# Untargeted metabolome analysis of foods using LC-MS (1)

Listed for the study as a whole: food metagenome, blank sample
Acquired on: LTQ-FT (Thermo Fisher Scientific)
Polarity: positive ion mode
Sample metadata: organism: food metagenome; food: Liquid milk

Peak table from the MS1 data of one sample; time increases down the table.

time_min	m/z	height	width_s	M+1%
43.87	796.870	5.0e5	16	-
44.67	1233.495	4.8e5	16	19
44.70	1233.637	4.8e5	14	-
44.96	1036.400	4.4e5	11	115
45.02	793.414	1.2e6	14	-
45.02	793.324	1.1e6	14	-
45.02	872.456	1.0e6	14	-
45.02	969.395	9.2e5	11	-
45.02	793.233	6.8e5	16	-
45.02	872.356	5.3e5	14	140
45.02	1090.695	4.6e5	13	-
45.05	793.506	1.1e6	13	-
45.05	872.655	1.1e6	14	-
45.05	793.597	8.7e5	14	-
45.05	1245.794	7.2e5	15	54
45.05	1246.649	7.1e5	15	-
45.05	1090.569	5.4e5	13	-
45.05	969.285	5.2e5	16	152
45.05	793.688	4.9e5	14	-
45.05	793.142	4.9e5	13	9
45.08	1246.077	1.8e6	15	7
45.08	1246.504	1.2e6	15	-
45.08	872.555	1.1e6	16	3
45.08	872.756	9.7e5	16	-
45.08	772.030	6.0e5	18	-
45.08	969.729	5.9e5	14	-
45.08	872.956	5.4e5	13	-
45.08	969.173	4.5e5	11	207
45.11	1246.219	2.0e6	16	4
45.11	1246.362	1.6e6	16	-
45.11	1245.935	1.5e6	15	-
45.11	771.829	4.9e5	18	13
45.11	1090.445	4.5e5	18	-
45.11	772.231	4.2e5	18	-
45.42	873.422	8.8e5	11	150
45.45	1309.632	4.9e5	11	142
45.51	675.870	6.1e5	11	-
45.58	1411.510	5.3e5	13	-
45.58	1412.013	4.1e5	20	-
45.60	1086.394	7.8e5	26	51
45.60	941.275	7.3e5	18	118
45.60	1411.713	7.1e5	13	-
45.60	1411.610	6.6e5	15	-
45.60	1085.933	5.7e5	20	-
45.63	941.409	1.4e6	16	-
45.63	1008.580	1.1e6	16	13
45.63	941.476	1.1e6	20	18
45.63	1086.317	1.0e6	22	-
45.63	1008.793	9.7e5	20	44
45.63	1008.508	9.4e5	20	-
45.63	882.696	7.9e5	20	20
45.63	941.343	7.9e5	18	87
45.63	882.634	6.3e5	22	20
45.63	882.822	6.3e5	20	-
45.63	941.742	6.1e5	13	60
45.63	830.949	5.3e5	16	-
45.63	1008.362	4.7e5	16	-
45.63	830.831	4.5e5	22	32
45.67	1086.163	1.4e6	20	12
45.67	1086.087	1.3e6	18	11
45.67	1008.721	1.1e6	15	-
45.67	1086.009	9.0e5	22	-
45.67	1176.594	7.5e5	13	-
45.67	1176.511	6.5e5	18	-
45.67	1086.470	6.3e5	18	-
45.67	882.571	6.1e5	20	27
45.67	1176.427	6.1e5	18	-
45.67	1008.437	5.8e5	18	86
45.67	1283.466	5.7e5	13	-
45.67	1176.761	5.5e5	18	25
45.67	1283.372	5.1e5	16	-
45.67	1176.843	4.7e5	24	36
45.67	1086.547	4.7e5	18	82
45.67	941.209	4.6e5	15	249
45.67	1412.115	4.2e5	13	-
45.70	1086.239	1.1e6	20	-
45.70	1008.650	1.0e6	20	23
45.70	882.759	7.4e5	20	-
45.70	882.885	6.6e5	20	-
45.70	1283.557	4.5e5	20	-
45.73	1008.865	9.3e5	16	29
46.16	1413.572	4.3e5	21	-
46.23	1130.554	4.1e5	15	-
46.26	1412.945	7.1e5	19	13
46.26	1413.320	5.6e5	21	-
46.26	1130.755	4.5e5	13	-
46.29	1130.656	5.5e5	15	-
46.29	1413.440	5.2e5	21	-
46.29	1027.960	4.9e5	19	-
46.29	1027.871	4.5e5	17	-
46.29	1130.855	4.4e5	19	-
46.29	942.381	4.2e5	15	-
46.32	1413.068	6.3e5	19	-
46.32	1028.052	4.3e5	17	-
46.35	1412.820	5.9e5	17	34
46.55	1235.679	5.8e5	12	19
46.55	1235.878	5.7e5	10	-
46.55	1006.374	4.4e5	12	13
46.58	1235.478	4.2e5	14	42
46.77	1396.932	1.5e6	13	13
46.77	1397.433	1.2e6	15	-
46.77	1016.407	1.1e6	13	-
46.77	1396.807	1.1e6	15	138
46.77	1016.316	1.0e6	11	-
46.77	1117.947	8.1e5	13	-
46.77	1016.134	8.0e5	11	-
46.77	1016.225	7.7e5	13	-
46.77	1397.558	7.2e5	13	-
46.77	1118.045	6.9e5	15	-
46.77	1117.646	6.1e5	11	89
46.77	1046.797	4.4e5	11	-
46.77	1016.679	4.2e5	13	51
46.80	1397.058	1.9e6	13	8
46.80	1144.488	1.1e6	15	25
46.80	1016.497	1.0e6	13	-
46.80	1396.681	7.8e5	11	238
46.80	1117.746	7.7e5	13	-
46.80	1117.845	7.6e5	13	-
46.80	1016.589	6.3e5	13	14
46.80	1145.203	5.3e5	15	-
46.80	1001.552	4.6e5	11	72
46.80	931.705	4.4e5	17	-
46.80	1046.596	4.3e5	11	-
46.83	1144.774	1.5e6	13	-
46.83	1144.631	1.5e6	15	-
46.83	1144.916	1.3e6	11	-
46.83	1145.059	8.2e5	17	-
46.83	1144.345	7.2e5	13	49
46.83	1118.248	4.5e5	15	25
46.83	1335.238	4.3e5	16	-
46.89	1409.879	5.0e5	12	-
46.89	1001.677	4.2e5	15	-
46.93	1066.412	8.5e5	12	-
46.93	1066.211	6.7e5	11	-
46.93	1066.612	5.5e5	12	-
46.93	1409.543	5.2e5	12	-
46.93	846.261	4.6e5	11	-
46.96	992.123	6.6e5	10	-
46.96	1057.486	6.1e5	10	-
46.96	976.222	5.9e5	11	-
46.96	992.040	5.2e5	13	-
46.96	1066.011	5.0e5	8	51
46.96	1084.048	4.7e5	13	-
46.96	1153.531	4.6e5	9	-
46.99	906.634	5.2e5	15	-
46.99	936.453	5.0e5	7	-
46.99	976.300	4.8e5	12	-
46.99	976.377	4.2e5	12	-
46.99	1153.713	4.2e5	9	-
47.01	1143.442	1.0e6	13	-
47.01	980.189	9.3e5	13	-
47.01	1029.150	9.0e5	18	-
47.01	1029.300	6.4e5	15	-
47.01	895.041	5.6e5	11	-
47.01	823.479	5.2e5	8	-
47.01	976.146	4.7e5	15	-
47.01	1057.576	4.6e5	12	-
47.01	1285.867	4.6e5	11	80
47.01	1371.733	4.3e5	11	-
47.01	690.506	4.3e5	10	-
47.01	613.788	4.3e5	23	-
47.01	1371.998	4.1e5	18	-
47.04	1083.208	1.7e6	6	-
47.04	1083.262	1.5e6	11	15
47.04	1083.312	1.4e6	11	-
47.04	1029.200	1.1e6	11	-
47.04	1083.418	9.6e5	13	-
47.04	980.234	8.9e5	11	-
47.04	1143.389	8.5e5	8	-
47.04	1029.047	7.6e5	14	-
47.04	935.635	7.5e5	14	-
47.04	980.142	7.4e5	19	-
47.04	1143.496	7.1e5	21	-
47.04	1286.184	6.9e5	10	-
47.04	1029.350	6.8e5	6	-
47.04	1082.996	6.1e5	13	-
47.04	935.495	6.0e5	13	40
47.04	823.520	5.6e5	13	-
47.04	980.473	5.4e5	11	-
47.04	823.558	5.2e5	11	-
47.04	1082.041	5.0e5	13	-
47.04	894.868	4.7e5	10	-
47.04	1409.766	4.7e5	14	-
47.04	935.407	4.6e5	14	112
47.04	823.598	4.6e5	10	-
47.04	1082.314	4.5e5	13	-
47.04	935.817	4.2e5	11	-
47.06	1083.155	1.6e6	11	-
47.06	1077.309	9.9e5	19	-
47.06	894.956	9.8e5	13	-
47.06	1029.099	9.6e5	13	-
47.06	857.706	8.8e5	14	-
47.06	935.682	8.6e5	14	-
47.06	1083.363	8.4e5	14	-
47.06	1143.278	8.0e5	10	30
47.06	935.726	7.4e5	10	-
47.06	857.874	7.2e5	11	-
47.06	1143.333	7.1e5	13	-
47.06	980.381	6.8e5	10	-
47.06	1210.410	6.7e5	14	-
